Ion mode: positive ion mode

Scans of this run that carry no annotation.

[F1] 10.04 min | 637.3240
strong (>30%): 337.0344 393.0988 525.1965
medium (5-30%): 141.0764 147.1219 163.0206 239.0555 338.0391 469.1332 526.1996 581.2595 582.2665
weak (<5%): 83.0551 133.1075 175.0225 227.0549 295.1197 394.0999 413.0677 470.1310 583.2754

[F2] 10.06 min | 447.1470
strong (>30%): 292.9846 305.9921 390.0880
medium (5-30%): 169.9798 220.9959 250.9500 251.9593 252.9622 291.9767 293.9888 306.9974 307.9923 320.0085 334.0243 348.0429 364.1071 391.0905 392.0878 406.1197 413.1572
weak (<5%): 141.9838 224.9661 232.0073 294.9831 314.0396 336.0211 407.1218 408.1110

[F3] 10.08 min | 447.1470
strong (>30%): 292.9844 305.9924 390.0883
medium (5-30%): 141.9832 169.9781 220.9936 250.9460 252.9652 291.9804 293.9889 294.9880 306.9972 320.0071 334.0243 348.0378 364.1066 391.0907 392.0849 406.1202 413.1644
weak (<5%): 224.9676 251.9563 253.9608 307.9876 314.0384 335.0253 407.1215 408.1083

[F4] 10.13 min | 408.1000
strong (>30%): 252.9640 292.9842 305.9934 334.0260 390.0890
medium (5-30%): 88.9561 141.9834 168.9708 169.9798 206.9987 208.9926 220.9926 223.1355 224.9685 232.0069 250.9497 251.9563 253.9594 262.9756 291.9763 293.9886 294.9784 306.9925 307.9867 320.0068 348.0408 391.0918 392.0894

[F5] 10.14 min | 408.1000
strong (>30%): 252.9616 292.9845 293.9898 305.9928 334.0246 390.0881
medium (5-30%): 141.9835 168.9695 169.9786 207.0000 220.0090 220.9923 222.9560 224.9664 232.0085 250.9491 251.9566 254.9596 264.9879 291.9771 294.9815 306.9946 307.9893 320.0082 335.0266 348.0406 391.0891 392.0852

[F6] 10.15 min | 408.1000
strong (>30%): 292.9840 293.9886 305.9925 390.0886
medium (5-30%): 88.9553 141.9812 168.9717 169.9801 207.0006 220.9933 222.9522 223.1318 223.9591 232.0069 250.9481 251.9561 252.9615 291.9771 294.9831 306.9933 307.9892 320.0092 323.0844 334.0237 335.0253 348.0398 391.0899 392.0866

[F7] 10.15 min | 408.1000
strong (>30%): 252.9637 292.9839 293.9879 305.9924 334.0264 390.0887
medium (5-30%): 88.9549 139.9666 140.9743 141.9828 168.9718 169.9791 206.9997 220.9923 222.9524 224.9647 250.9478 251.9563 291.9765 294.9770 306.9974 307.9895 320.0087 335.0245 348.0403 349.0416 391.0902 392.0860

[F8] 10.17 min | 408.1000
strong (>30%): 292.9840 293.9886 305.9909 334.0233 390.0881
medium (5-30%): 88.9557 98.0114 141.9820 168.9739 169.9793 178.9808 207.0026 220.9921 222.9537 223.9625 224.9667 250.9484 251.9579 252.9626 253.9668 291.9758 294.9841 306.9958 307.9903 320.0052 348.0408 391.0894 392.0846

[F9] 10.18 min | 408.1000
strong (>30%): 252.9648 292.9842 293.9881 305.9933 334.0231 390.0887
medium (5-30%): 88.9559 141.9831 169.9786 207.0001 220.9923 222.9506 223.1341 223.9600 224.9630 225.9722 232.0056 250.9499 251.9562 253.9587 291.9755 294.9825 306.9981 307.9865 320.0072 348.0416 391.0943 392.0838

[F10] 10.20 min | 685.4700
strong (>30%): 86.1011 199.1876 201.1305 227.1845
medium (5-30%): 72.0844 132.0996 154.1646 183.1166 185.1726 200.1920 202.1320 213.1659 215.1092 229.1246 229.1400 245.1958 267.2538 282.1917 295.2415 296.2043 328.1956 342.2099
weak (<5%): 87.1049 187.1153 253.2333 343.2104 395.2774 441.2979

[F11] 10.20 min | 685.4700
strong (>30%): 86.1008 199.1886 201.1307 227.1832
medium (5-30%): 87.1063 154.1677 171.1851 183.1152 185.1724 186.1756 200.1908 202.1348 213.1688 215.1143 228.1840 229.1278 245.1954 267.2491 295.2482 296.2087 328.1986 329.2000 342.2127
weak (<5%): 72.0872 169.1053 187.1178 396.2597 441.2810

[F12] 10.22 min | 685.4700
strong (>30%): 86.1003 199.1888 201.1316 227.1847
medium (5-30%): 72.0857 154.1656 183.1178 185.1705 200.1891 213.1637 215.1120 228.1884 229.1252 245.1931 267.2563 295.2457 328.1981 342.2112
weak (<5%): 87.1004 155.1223 201.1902 213.1771 269.1995 328.1818 360.2188 395.2951 396.2626 441.2931

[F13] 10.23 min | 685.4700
strong (>30%): 86.1008 199.1884 201.1307 227.1842
medium (5-30%): 154.1630 183.1195 185.1717 200.1926 213.1687 215.1100 228.1836 229.1273 245.1938 267.2533 296.2068 328.1949 342.2083
weak (<5%): 72.0855 87.1013 122.0243 140.1497 155.1231 253.2320 295.2491 314.2259 395.2819 396.2512 441.2863

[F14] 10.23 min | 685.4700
strong (>30%): 86.1008 199.1884 201.1306 227.1860
medium (5-30%): 183.1189 185.1714 200.1908 202.1331 215.1113 228.1868 229.1252 253.2292 267.2454 328.1993 329.1994 342.2144
weak (<5%): 154.1645 155.1292 187.1171 245.1923 246.1966 268.2506 281.2363 295.2466 296.2079 395.2816 396.2729 469.0395

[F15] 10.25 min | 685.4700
strong (>30%): 86.1003 199.1872 201.1306 227.1848
medium (5-30%): 113.1092 154.1664 183.1122 183.1239 185.1700 187.1152 200.1907 202.1348 213.1657 215.1122 229.1310 245.1943 267.2473 296.2013 328.1971 329.2022 342.2124
weak (<5%): 72.0849 155.1230 184.1028 228.1865 268.2572 295.2496 395.2715

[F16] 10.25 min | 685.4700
strong (>30%): 86.1010 199.1872 201.1304 227.1848 328.1967
medium (5-30%): 72.0829 154.1660 155.1231 183.1193 185.1705 200.1909 202.1334 215.1085 228.1895 229.1289 245.1971 253.2335 267.2512 295.2471 296.2104 342.2155 396.2525
weak (<5%): 186.1773 213.1670 329.2044 395.2680 441.2873 445.2373

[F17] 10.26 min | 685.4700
strong (>30%): 86.1007 199.1882 201.1317 215.1106 227.1824
medium (5-30%): 72.0871 154.1643 183.1210 185.1698 200.1922 202.1380 213.1700 229.1247 267.2544 295.2495 328.1948 342.2138 395.2844 509.3522
weak (<5%): 245.2051 253.2357 255.1802 281.2348 326.2548 329.2005 343.2239 396.2740 441.2899

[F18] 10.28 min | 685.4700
strong (>30%): 86.1011 199.1874 201.1315 227.1828
medium (5-30%): 154.1637 183.1203 185.1721 200.1909 213.1578 215.1101 228.1817 229.1279 245.1924 267.2519 283.1833 328.1983 342.2075
weak (<5%): 169.1014 202.1317 213.1713 214.1712 295.2521 325.1855 329.2021 395.2884 414.2826 441.2837 459.3276

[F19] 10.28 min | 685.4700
strong (>30%): 86.1000 199.1868 201.1316 227.1842
medium (5-30%): 183.1181 185.1730 200.1923 215.1123 229.1263 245.1918 253.2377 267.2494 296.2076 328.1993 329.2012 342.2129 395.2786 441.2902 441.3648 442.2901
weak (<5%): 72.0827 141.1053 213.1522 228.1851 281.2341 295.2473 390.0983 633.7456

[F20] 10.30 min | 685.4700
strong (>30%): 86.1012 199.1886 201.1323 227.1856
medium (5-30%): 138.0125 154.1630 183.1183 185.1733 187.1148 200.1941 202.1287 228.1897 229.1287 245.2014 267.2534 281.2336 282.1921 296.2081 329.1980 441.2988 685.4760
weak (<5%): 139.1410 141.1107 186.1698 283.1732 295.2437 328.2127 413.2770

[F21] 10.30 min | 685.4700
strong (>30%): 86.1002 199.1890 201.1293 227.1843 229.1281
medium (5-30%): 72.0854 154.1640 183.1198 185.1726 200.1894 213.1655 215.1110 228.1819 245.1895 267.2545 281.2321 296.2104 300.1982 327.2324 328.1947 329.1986 342.2162 391.0924 441.2774
weak (<5%): 137.0152 137.1019 184.1190 212.1129

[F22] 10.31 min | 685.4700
strong (>30%): 86.1011 199.1872 201.1298 227.1833
medium (5-30%): 72.0853 143.1270 154.1632 183.1203 185.1735 200.1950 213.1681 215.1118 229.1272 245.1936 267.2462 282.1915 295.2529 296.2021 328.1948 342.2161 395.2747 406.1208 428.0309 441.2812 455.3016
weak (<5%): 87.1037 111.0550 149.0525

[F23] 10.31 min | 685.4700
strong (>30%): 86.1013 199.1864 201.1310 227.1825 328.1980
medium (5-30%): 72.0837 154.1666 183.1189 185.1668 187.1141 200.1931 202.1309 215.1696 228.1828 229.1248 245.1949 267.2532 324.3792 342.2071 396.2500 472.0870
weak (<5%): 87.1045 121.0259 140.1498 201.1912 214.1745 215.1164 287.1598

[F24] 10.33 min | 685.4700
strong (>30%): 86.1005 199.1883 201.1303 227.1855
medium (5-30%): 87.1057 154.1638 183.1222 185.1742 187.1154 200.1901 215.1117 228.1853 229.1263 230.1272 267.2512 283.1778 296.2057 325.1792 328.1977 329.2005 340.2034 342.2127 343.2206
weak (<5%): 132.1090 155.1243 202.1366 295.2524 297.1884

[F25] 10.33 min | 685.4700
strong (>30%): 86.1002 199.1875 201.1301 227.1840
medium (5-30%): 154.1644 183.1211 185.1727 200.1897 202.1356 213.1707 215.1095 229.1267 245.1954 268.2601 295.2460 296.2056 328.1945 329.1900 342.2125
weak (<5%): 72.0852 132.1125 155.1215 228.1838 267.2539 281.2267 325.1836 368.2537 441.2916

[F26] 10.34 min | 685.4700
strong (>30%): 86.1008 199.1880 201.1310 227.1835
medium (5-30%): 154.1666 183.1185 185.1716 200.1914 202.1381 215.1080 228.1893 229.1267 267.2539 282.1870 296.2068 297.1865 328.1984 342.2144 441.2855
weak (<5%): 72.0836 87.1060 187.1130 213.1682 230.1343 253.2368 283.1934 295.2493 395.2754

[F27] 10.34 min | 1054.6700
strong (>30%): 86.1004 201.1307 217.1451 245.1401 328.1954 352.2603 370.2706 459.2422 483.3062 501.3113
medium (5-30%): 104.0574 172.1228 229.1281 240.2398 245.1932 324.2636 329.1969 342.2142 342.2735 344.2111 353.2627 360.1703 360.2217 371.3387 413.2337 441.2834 614.4020 703.4257

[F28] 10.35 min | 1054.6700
strong (>30%): 201.1305 217.1451 245.1405 328.1985 352.2597 370.2713 459.2401
medium (5-30%): 86.0993 104.0579 185.1752 199.1884 218.1445 229.1253 240.2433 245.1946 246.1462 283.1740 329.2014 342.2807 344.2153 353.2623 360.1661 460.2423 465.2881 483.3020 501.3208 614.4024 703.4248

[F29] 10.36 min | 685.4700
strong (>30%): 86.1013 199.1881 201.1304 227.1834
medium (5-30%): 154.1650 183.1202 185.1735 200.1917 213.1686 215.1098 228.1888 229.1265 245.1943 253.2330 267.2513 296.2122 328.2009 329.2011 342.2175 396.2607
weak (<5%): 87.1027 132.1068 169.1052 202.1360 213.1248 295.2503 326.2558 441.2865

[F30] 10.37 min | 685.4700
strong (>30%): 86.1012 199.1884 201.1318 227.1838
medium (5-30%): 154.1645 183.1177 185.1707 200.1923 215.1123 229.1274 245.1943 253.2363 267.2501 282.2352 296.2107 328.1974 342.2138 441.2868
weak (<5%): 72.0844 156.1084 201.1947 213.1675 228.1932 282.1995 325.1888 329.1942 413.2924 553.2194

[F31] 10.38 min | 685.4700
strong (>30%): 86.1006 199.1870 201.1303 227.1819
medium (5-30%): 72.0857 141.1099 154.1648 169.1040 183.1152 183.1296 185.1747 200.1903 202.1284 213.1688 215.1136 228.1853 229.1275 245.1990 253.2392 267.2545 281.2340 296.2067 328.1956 329.2063 342.2152 441.2834
weak (<5%): 343.2223 360.2206

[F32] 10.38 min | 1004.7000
strong (>30%): 86.1003 199.1883 296.2080 320.2299 338.2407 395.2798 405.3239 433.3229 546.4064
medium (5-30%): 84.0490 185.1713 197.1346 209.1967 279.1736 282.1896 292.2341 310.1870 328.2013 356.2550 380.2282 396.2713 406.3245 409.2963 423.3318 441.2908 451.3315 564.4165 667.4577

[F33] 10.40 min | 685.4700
strong (>30%): 86.1002 199.1880 201.1309 227.1849
medium (5-30%): 72.0864 87.1025 141.1016 154.1639 155.1265 183.1192 185.1713 187.1176 200.1914 213.1689 215.1117 228.1860 229.1267 245.2049 267.2527 295.2468 328.1951 329.2019 342.2148 441.2861
weak (<5%): 202.1453 253.2353 296.2061 395.2801

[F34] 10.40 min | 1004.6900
strong (>30%): 86.1024 199.1865 209.1968 282.1859 296.2125 320.2290 324.2007 328.2017 338.2411 342.2112 395.2800 405.3266 433.3181 451.3302 546.3976 564.4128 667.4626
medium (5-30%): 185.1705 197.1378 201.1333 213.1682 226.2224 227.1831 253.2353 279.1847 310.1750 339.2504 356.2510

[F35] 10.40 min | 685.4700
strong (>30%): 86.1010 199.1879 201.1295 227.1841
medium (5-30%): 154.1647 183.1189 185.1729 200.1908 202.1325 215.1089 229.1253 245.1950 267.2489 282.1925 295.2494 328.1964 342.2106
weak (<5%): 72.0850 132.1090 141.1076 155.1246 169.1030 187.1140 228.1882 268.2611 396.2753 441.2886 442.2872

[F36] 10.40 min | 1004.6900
strong (>30%): 86.1016 183.1216 185.1740 227.1815 292.2355 320.2315 328.1892 338.2440 395.2779 405.3255 433.3188 451.3274 546.4053 564.4180
medium (5-30%): 199.1894 201.1318 209.1989 213.1734 255.1790 296.2103 339.2488 342.2170 350.2507 380.2305 396.2736 434.3150 441.2740 667.4659

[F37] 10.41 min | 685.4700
strong (>30%): 86.1005 199.1875 201.1306 227.1849
medium (5-30%): 72.0843 154.1625 183.1193 185.1724 200.1897 202.1390 213.1671 215.1084 228.1838 229.1277 230.1215 245.1965 296.2055 328.1957 395.2768
weak (<5%): 87.1047 155.1225 169.1034 184.1080 187.1130 253.2312 267.2564 295.2455 342.2053

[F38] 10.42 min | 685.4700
strong (>30%): 86.1011 199.1875 201.1308 227.1835 328.1989
medium (5-30%): 154.1633 155.1206 183.1200 185.1719 200.1932 213.1691 215.1119 228.1844 229.1279 245.1939 253.2289 267.2522 296.2062 297.1897 342.2144 395.2836
weak (<5%): 87.1039 132.1073 141.1086 187.1140 202.1351 216.1136 441.2897

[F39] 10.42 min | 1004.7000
strong (>30%): 86.1011 185.1757 199.1845 201.1328 227.1833 296.2075 320.2322 338.2430 395.2818 405.3208 423.3295 433.3216 441.2856 451.3338 546.4121 667.4537
medium (5-30%): 209.1971 267.2576 282.1895 310.2133 328.1886 356.2562 396.2697 434.3204 508.3635 564.4231 651.4576 668.4628

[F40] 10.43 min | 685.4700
strong (>30%): 86.1009 199.1885 201.1315 227.1856 328.1979
medium (5-30%): 154.1659 183.1222 185.1716 200.1892 202.1351 213.1646 215.1087 228.1902 229.1273 245.1955 267.2521 329.1969 342.2086 441.2800
weak (<5%): 140.1488 155.1233 166.0935 187.1121 253.2341 268.2516 281.2317 395.2771 509.3694

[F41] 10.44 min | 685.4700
strong (>30%): 86.1006 199.1888 201.1306 227.1839
medium (5-30%): 154.1660 155.1207 183.1209 185.1735 200.1911 213.1680 215.1113 228.1885 229.1252 267.2529 281.2332 296.2106 328.1940 329.1992 342.2118
weak (<5%): 72.0857 87.1032 187.1168 212.0988 230.1293 245.1946 282.1876 397.2647 441.2803

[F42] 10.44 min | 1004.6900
strong (>30%): 84.0479 86.1004 183.1232 320.2333 338.2422 356.2518 395.2759 405.3230 433.3144 451.3271 546.4025 667.4711
medium (5-30%): 130.0537 185.1719 197.1377 199.1857 209.1985 227.1835 282.1856 292.2372 296.2071 310.2443 324.2011 328.1954 406.3288 423.2731 554.3792 977.6790

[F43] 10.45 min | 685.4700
strong (>30%): 86.1005 199.1874 201.1293 227.1811
medium (5-30%): 87.1024 169.1019 183.1204 185.1722 187.1153 200.1873 202.1377 213.1667 215.1125 228.1904 229.1248 245.1960 267.2504 296.2090 328.2018 342.2165 441.2858
weak (<5%): 155.1235 283.1807 295.2481 326.2561 342.1959 395.2827 396.2596

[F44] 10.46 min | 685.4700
strong (>30%): 86.1003 199.1881 201.1313 227.1843
medium (5-30%): 154.1663 183.1195 185.1732 187.1159 200.1868 202.1322 213.1677 215.1134 229.1269 245.1944 267.2556 269.1981 295.2471 296.2020 297.2191 328.1955 342.2104 396.2942 441.2856
weak (<5%): 87.1050 156.1071 282.1896 329.2020 442.2909

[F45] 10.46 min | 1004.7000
strong (>30%): 86.1011 199.1876 209.1967 211.1135 227.1803 282.1899 292.2344 296.2044 320.2304 324.1940 338.2394 380.2404 395.2739 405.3246 409.2931 433.3149 451.3297 518.4093 546.4066 667.4561
medium (5-30%): 213.1699 279.1758 356.2413 441.2841 554.3690 634.4307 668.4598 1004.7010

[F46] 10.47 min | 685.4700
strong (>30%): 86.0998 199.1879 201.1306 227.1836
medium (5-30%): 154.1654 183.1200 185.1709 200.1901 213.1688 215.1100 229.1267 267.2499 296.2047 328.1976 342.2145 343.2256 441.2849
weak (<5%): 87.1037 169.0986 181.0376 202.1342 245.1992 313.1316 325.1881 329.1985 343.0295 395.2824 396.2632

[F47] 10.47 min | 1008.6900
strong (>30%): 86.1006 199.1873 201.1304 227.1827 229.1255 328.1969 338.2428 342.2194 356.2539 441.2835 451.3278 469.3396
medium (5-30%): 130.0556 185.1712 213.1667 226.2262 231.1786 283.1748 283.2072 310.2488 326.2560 339.2437 357.2562 395.2759 455.3159 470.3414 582.4280 671.4499

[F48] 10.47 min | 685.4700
strong (>30%): 86.1006 199.1868 201.1315 227.1830
medium (5-30%): 87.1063 154.1666 181.0363 183.1200 185.1721 200.1905 213.1689 215.1108 228.1877 229.1232 245.1968 267.2531 281.2284 326.1891 328.2002 342.2109 395.2823 441.2894
weak (<5%): 155.1233 187.1169 202.1327 296.2109 369.2013 413.2905

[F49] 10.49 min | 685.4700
strong (>30%): 86.1013 199.1864 201.1303 227.1830
medium (5-30%): 72.0843 154.1655 155.1262 181.0317 183.1186 185.1702 200.1907 202.1342 213.1678 215.1102 229.1254 245.1949 296.2047 313.1273 328.1957 342.2129 369.1923 395.2768 396.2573
weak (<5%): 140.1496 169.1043 253.2413 295.2461 329.2024

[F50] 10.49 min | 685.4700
strong (>30%): 86.1001 199.1880 201.1314 227.1839
medium (5-30%): 72.0857 183.1188 185.1735 200.1903 202.1298 213.1648 215.1099 227.0543 228.1860 229.1274 267.2509 295.2514 328.1992 342.2091 396.2672 441.2710
weak (<5%): 154.1649 187.1216 230.1358 247.1974 314.2062 329.2025 395.2941 526.3622

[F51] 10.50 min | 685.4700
strong (>30%): 86.1012 199.1880 201.1324 227.1833
medium (5-30%): 87.1037 141.1024 183.1181 185.1672 187.1171 200.1847 213.1644 215.1109 228.1829 229.1233 245.1950 267.2477 296.2081 328.1981 329.1963 342.2072 395.2721 441.2743
weak (<5%): 72.0822 155.1222 202.1395 230.1319 281.2289 460.2958
